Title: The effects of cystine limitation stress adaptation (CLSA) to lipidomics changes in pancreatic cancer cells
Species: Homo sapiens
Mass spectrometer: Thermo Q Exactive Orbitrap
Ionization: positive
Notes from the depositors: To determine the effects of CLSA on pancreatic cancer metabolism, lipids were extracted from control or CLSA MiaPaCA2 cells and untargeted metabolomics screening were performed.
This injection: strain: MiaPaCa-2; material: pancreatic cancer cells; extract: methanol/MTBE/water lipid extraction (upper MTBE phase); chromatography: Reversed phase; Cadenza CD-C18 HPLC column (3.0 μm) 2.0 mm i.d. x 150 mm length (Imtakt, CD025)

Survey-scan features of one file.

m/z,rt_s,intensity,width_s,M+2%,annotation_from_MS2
745.669,1718,1.7e7,10,-,
864.801,1720,1.2e8,12,-,TG 51:1; C54H102O6 [M+NH4]+
930.848,1720,1.0e8,13,-,
834.791,1720,3.4e7,12,14,C53H100O5 [M+NH4]+
808.775,1720,2.8e7,10,-,C51H98O5 [M+NH4]+
1014.942,1720,2.6e7,13,27,C65H124NO6+
1000.926,1720,1.1e7,13,-,
918.885,1720,9.4e6,10,-,
973.898,1720,9.0e6,13,-,
974.911,1724,4.3e7,15,22,
912.837,1724,1.5e7,15,-,
956.862,1724,1.4e7,15,-,C61H114NO6+
904.832,1726,4.0e8,10,21,TG 54:2; C57H106O6 [M+NH4]+
988.926,1726,9.0e7,10,25,
946.879,1726,4.4e7,10,-,
838.786,1726,2.5e7,15,-,TG 49:0; C52H100O6 [M+NH4]+
886.822,1726,1.4e7,12,-,
983.882,1726,7.9e6,10,-,
982.878,1726,7.5e6,15,-,
938.852,1726,6.0e6,12,-,C61H112NO5+
878.817,1730,5.4e8,10,20,
962.910,1730,9.0e7,12,25,
948.894,1730,4.6e7,20,26,
920.863,1730,4.6e7,10,-,
944.863,1730,1.1e7,10,-,
1319.234,1733,1.2e8,8,52,
668.634,1733,7.6e7,8,11,CE 18:1; C45H78O2 [M+NH4]+
918.847,1733,2.3e7,11,-,C58H112NO6+
752.728,1733,1.6e7,8,13,
694.649,1733,1.5e7,9,-,CE 20:2; C47H80O2 [M+NH4]+
1345.249,1733,1.1e7,7,57,
738.712,1733,9.5e6,8,-,
888.837,1733,7.8e6,18,-,
710.681,1733,6.4e6,11,-,
852.801,1736,1.8e8,9,18,
369.351,1736,1.2e8,12,5,C27H45+
862.822,1736,5.5e7,12,19,
1293.219,1736,5.3e7,7,46,
936.894,1736,4.2e7,9,21,
894.845,1736,2.1e7,12,17,C56H112NO6+
946.916,1736,1.1e7,14,-,
909.865,1736,7.8e6,13,-,
720.665,1736,7.2e6,9,-,
746.681,1737,3.0e7,9,-,CE 24:4; C51H84O2 [M+NH4]+
836.806,1740,1.5e8,9,18,
958.879,1740,4.2e7,11,-,
920.900,1740,4.1e7,9,-,
892.832,1740,3.3e7,12,-,C56H110NO6+
906.884,1740,2.2e7,9,-,
984.894,1740,2.1e7,11,-,
878.853,1740,1.7e7,9,-,
772.696,1740,1.1e7,9,-,
892.870,1740,1.0e7,9,-,
726.712,1740,7.2e6,12,-,C49H92NO2+
932.863,1742,9.2e7,12,23,C59H114NO6+
1042.973,1742,1.1e7,25,-,
914.853,1742,7.8e6,14,-,
876.838,1742,6.9e6,10,-,
810.791,1745,7.4e7,10,15,
894.884,1745,4.2e7,10,-,
1016.957,1745,2.6e7,10,28,
880.868,1745,2.3e7,10,-,
852.837,1745,1.5e7,7,-,
1002.941,1745,1.4e7,12,-,
974.908,1745,1.2e7,12,-,
866.854,1745,8.9e6,7,-,
682.650,1745,6.8e6,10,-,
906.848,1747,1.4e8,10,22,
976.925,1747,2.4e7,12,27,
850.822,1747,1.6e7,10,-,
866.816,1747,1.2e7,12,21,
144.175,1747,9.4e6,21,-,
990.942,1749,5.7e7,12,26,
948.893,1749,2.5e7,12,-,
972.893,1749,1.1e7,12,-,C62H118NO6+
963.913,1749,1.1e7,12,-,
890.853,1752,2.6e7,12,-,C57H112NO5+
946.878,1752,1.9e7,10,-,C60H116NO6+
974.947,1752,1.4e7,10,-,
916.869,1752,7.9e6,10,-,
960.933,1752,6.1e6,7,-,
880.832,1754,6.3e7,10,20,C55H110NO6+
964.926,1754,3.2e7,10,28,
922.876,1754,1.4e7,10,-,
950.907,1754,1.3e7,17,26,
920.862,1754,7.1e6,15,-,
864.838,1757,7.1e7,10,20,
986.910,1757,5.6e7,12,27,C63H120NO6+
774.712,1757,3.7e7,10,17,
948.932,1757,3.5e7,10,19,
696.665,1757,2.1e7,12,12,CE 20:1; C47H82O2 [M+NH4]+
1012.925,1757,1.8e7,12,-,C65H118O6 [M+NH4]+
1071.005,1757,1.8e7,12,-,
934.916,1757,1.6e7,10,16,
748.696,1757,1.5e7,12,13,CE 24:3; C51H86O2 [M+NH4]+
1375.297,1757,1.3e7,7,52,
906.885,1757,1.2e7,8,-,
722.681,1757,1.1e7,12,-,CE 22:2; C49H84O2 [M+NH4]+
1056.989,1757,9.1e6,17,-,
780.759,1757,8.7e6,10,-,
1028.957,1757,7.8e6,15,-,
960.895,1759,1.0e8,10,22,
1044.989,1759,4.1e7,13,27,
1030.972,1759,2.0e7,13,-,
1002.940,1759,1.6e7,13,-,C64H124NO6+
369.351,1762,1.9e7,18,5,C27H45+
934.879,1764,5.5e7,10,26,
838.822,1764,4.8e7,10,18,C53H108NO5+
922.916,1764,3.2e7,10,22,
1018.973,1764,2.5e7,13,30,
908.900,1764,1.6e7,10,19,
1323.266,1764,1.4e7,8,-,
1000.925,1764,1.3e7,10,-,C64H122NO6+
1004.954,1764,1.3e7,13,27,
894.885,1764,8.3e6,13,-,
754.743,1764,6.1e6,10,-,
974.910,1767,2.5e7,12,-,
878.854,1767,6.8e6,10,-,
918.885,1769,1.7e7,10,-,
1002.979,1769,1.0e7,10,-,
944.901,1769,8.3e6,10,-,
1014.942,1772,5.9e7,10,27,
1099.036,1772,2.6e7,11,34,
948.893,1772,1.3e7,10,-,
1085.020,1772,1.2e7,12,-,
1040.955,1772,6.2e6,10,-,
892.869,1774,2.2e7,11,-,
976.963,1774,1.4e7,9,-,
992.958,1774,7.8e6,11,24,
988.926,1776,1.0e8,9,26,
1073.020,1776,5.1e7,11,32,
1059.004,1776,2.4e7,16,-,
1030.972,1776,1.7e7,9,-,
908.864,1776,1.3e7,11,19,
776.728,1778,2.0e7,11,19,C53H94NO2+
750.712,1778,1.8e7,11,16,
724.697,1778,1.4e7,11,21,
369.351,1778,1.1e7,11,-,C27H45+
802.743,1778,6.3e6,8,-,
808.790,1778,6.0e6,11,22,
962.911,1782,8.8e7,10,24,C61H120NO6+
1047.004,1782,4.9e7,10,31,
1032.987,1782,2.2e7,11,27,
1019.976,1782,6.2e6,11,-,
1002.940,1785,1.7e7,10,-,
866.853,1785,1.3e7,10,-,
950.948,1785,1.1e7,10,26,
946.917,1787,2.2e7,10,22,
1031.011,1787,1.4e7,10,-,
1020.989,1790,1.4e7,12,26,
976.925,1790,1.3e7,10,-,
1042.971,1790,9.1e6,12,-,
920.901,1792,1.9e7,10,23,
936.895,1792,1.7e7,12,21,
1004.995,1792,1.5e7,10,-,
990.980,1792,7.0e6,7,18,
1016.957,1795,4.0e7,10,28,C65H126NO6+
1101.052,1795,2.5e7,10,35,
1087.036,1795,1.1e7,19,35,
990.942,1800,4.7e7,12,25,
1075.036,1800,3.8e7,12,30,
778.744,1800,3.0e7,14,18,
1061.019,1800,1.5e7,19,26,
862.837,1800,7.1e6,14,23,
1032.988,1800,6.9e6,12,-,
752.728,1801,4.1e7,9,17,
369.351,1801,2.2e7,9,4,C27H45+
836.822,1801,1.5e7,9,25,
822.806,1801,8.2e6,9,18,
974.948,1804,7.2e6,11,28,
1059.043,1804,6.7e6,9,-,
964.926,1809,2.0e7,12,25,C61H122NO6+
1049.020,1809,1.7e7,12,28,
1035.001,1809,6.2e6,17,28,
948.932,1811,1.3e7,9,24,
1033.026,1811,9.9e6,9,-,
766.743,1813,1.5e7,9,18,
1018.972,1818,1.1e7,10,-,
1103.068,1818,8.1e6,10,31,
806.775,1823,6.6e6,12,-,
780.759,1825,5.8e7,12,18,
369.351,1825,2.4e7,9,5,
864.853,1825,2.2e7,9,22,
850.837,1825,1.0e7,12,19,
153.139,1828,8.1e6,207,-,C9H17N2+
794.775,1835,1.1e7,13,-,
808.791,1850,1.7e7,11,19,
782.775,1861,1.0e7,8,19,
144.175,1873,1.6e7,156,-,C9H22N+
144.175,1947,9.8e6,26,-,C9H22N+
